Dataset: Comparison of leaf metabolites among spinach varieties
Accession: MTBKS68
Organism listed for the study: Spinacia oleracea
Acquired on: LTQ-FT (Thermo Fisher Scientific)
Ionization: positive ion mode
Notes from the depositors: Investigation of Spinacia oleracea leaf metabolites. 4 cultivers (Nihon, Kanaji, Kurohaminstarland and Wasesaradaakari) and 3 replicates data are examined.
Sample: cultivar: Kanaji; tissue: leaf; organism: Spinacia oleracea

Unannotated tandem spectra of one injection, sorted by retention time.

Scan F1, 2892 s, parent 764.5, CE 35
[585.5]=100 [623.4]=16 [567.5]=11 [595.3]=11
[335.1]=9 [729.3]=9 [746.9]=4 [307.0]=4
[493.3]=4 [475.3]=3 [309.3]=3 [511.4]=3
[487.4]=3 [746.2]=2 [473.3]=2

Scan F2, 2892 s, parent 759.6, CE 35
[502.3]=100 [478.3]=47 [496.2]=28 [497.4]=21
[731.9]=17 [479.0]=9 [503.6]=8 [498.6]=7
[576.7]=7 [521.1]=6 [520.4]=6 [443.6]=5
[479.6]=4 [575.3]=4 [307.2]=3

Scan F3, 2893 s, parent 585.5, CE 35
[567.5]=100 [493.3]=48 [475.4]=23 [511.4]=22
[461.3]=8 [487.4]=8 [549.4]=7 [213.1]=7
[515.5]=6 [529.5]=6 [337.3]=6 [307.4]=5
[309.3]=5 [501.4]=5 [447.4]=5 [489.5]=4
[473.2]=4 [381.3]=4 [401.4]=4 [369.3]=4
[391.3]=4 [351.2]=4 [335.2]=4 [215.3]=4
[433.3]=4 [419.5]=4 [429.4]=4 [231.3]=4
[455.4]=4 [323.4]=4 [355.4]=4 [333.4]=4
[397.3]=4 [497.4]=4 [367.2]=3 [327.4]=3

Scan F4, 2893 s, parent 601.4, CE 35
[583.4]=100 [509.3]=43 [221.3]=23 [491.3]=23
[565.4]=16 [393.3]=14 [209.3]=7 [301.4]=6
[403.3]=5 [207.3]=5 [247.3]=5 [300.2]=5
[287.1]=4 [421.3]=4 [375.3]=4 [235.1]=4
[203.2]=4 [265.3]=4 [297.3]=4 [286.1]=4
[275.0]=4 [377.4]=4 [425.4]=4 [197.2]=3
[367.2]=3 [435.4]=3 [211.3]=3 [545.3]=3
[213.3]=3 [185.3]=3 [299.3]=3 [183.2]=3
[391.2]=3 [347.2]=3 [237.3]=3 [385.2]=3

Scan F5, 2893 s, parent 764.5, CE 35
[585.5]=100 [567.4]=19 [595.4]=12 [729.3]=11
[584.9]=11 [623.4]=10 [335.2]=6 [711.3]=4
[501.3]=4 [493.4]=3 [515.3]=3 [307.2]=3
[511.4]=3 [502.6]=2 [405.3]=2 [475.5]=2
[305.2]=2 [746.6]=2

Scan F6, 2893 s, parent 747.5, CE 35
[585.4]=100 [729.2]=38 [711.3]=27 [693.4]=17
[669.4]=10 [651.4]=10 [433.2]=6 [583.6]=6
[387.3]=4 [461.2]=4 [637.6]=4 [381.1]=4
[543.5]=4 [627.4]=4 [567.3]=3 [583.0]=3
[577.4]=3 [497.3]=3 [515.3]=3 [595.4]=3
[319.3]=3 [307.3]=3 [361.3]=3 [449.2]=2
[335.3]=2 [479.4]=2 [347.3]=2 [597.3]=2
[327.2]=2 [601.1]=2 [633.5]=2

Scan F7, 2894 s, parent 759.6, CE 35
[502.3]=100 [496.3]=80 [478.4]=55 [497.3]=45
[503.4]=34 [521.3]=28 [479.4]=26 [520.3]=22
[469.2]=19 [575.9]=15 [423.0]=12 [619.4]=9
[350.3]=8 [470.3]=7 [271.0]=6 [443.5]=5
[344.5]=4 [336.0]=2

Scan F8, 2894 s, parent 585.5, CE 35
[567.4]=100 [493.4]=46 [511.4]=26 [475.5]=24
[529.3]=10 [487.4]=8 [515.5]=8 [461.3]=8
[501.5]=8 [549.3]=6 [351.3]=6 [473.3]=6
[463.4]=6 [307.2]=5 [213.3]=5 [391.3]=5
[329.3]=5 [383.3]=5 [381.3]=5 [335.4]=5
[341.4]=4 [309.3]=4 [359.3]=4 [365.3]=4
[355.2]=4 [443.4]=4 [489.4]=4 [269.2]=4
[447.4]=4 [419.4]=4 [327.2]=4 [299.2]=4
[503.5]=4 [313.1]=4 [253.3]=4 [305.3]=3

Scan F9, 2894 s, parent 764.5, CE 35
[585.5]=100 [595.3]=27 [567.3]=19 [623.5]=12
[584.9]=11 [493.5]=6 [729.4]=6 [335.1]=5
[307.3]=4 [333.2]=3 [500.4]=3 [511.4]=3
[502.4]=2 [473.4]=2 [457.4]=2 [478.4]=2
[475.4]=2

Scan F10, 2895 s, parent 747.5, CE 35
[585.5]=100 [729.2]=39 [693.5]=17 [711.5]=15
[675.4]=8 [669.1]=7 [405.0]=5 [593.3]=5
[627.2]=5 [619.4]=4 [479.2]=3 [307.3]=3
[511.3]=3 [637.3]=3 [529.5]=3 [567.5]=3
[651.6]=3 [583.4]=3 [267.2]=2 [587.6]=2
[461.5]=2

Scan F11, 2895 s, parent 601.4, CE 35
[583.4]=100 [509.4]=47 [221.2]=31 [491.3]=26
[393.2]=16 [565.4]=14 [301.2]=10 [421.3]=9
[287.3]=7 [453.3]=6 [367.2]=6 [181.0]=6
[377.2]=6 [195.2]=6 [209.3]=6 [359.3]=6
[425.3]=5 [203.1]=5 [286.2]=4 [403.3]=4
[213.3]=4 [205.2]=4 [349.2]=4 [429.4]=4
[417.3]=4 [313.3]=4 [435.4]=4 [207.2]=4
[239.3]=3 [235.3]=3 [251.2]=3 [283.1]=3
[375.2]=3 [227.4]=3 [261.3]=3 [285.2]=3

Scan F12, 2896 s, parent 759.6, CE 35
[496.3]=100 [478.4]=57 [502.4]=42 [497.6]=29
[520.3]=28 [575.7]=22 [469.3]=17 [470.3]=12
[479.5]=10 [447.8]=6 [462.9]=6 [303.3]=5
[604.2]=3 [395.5]=3
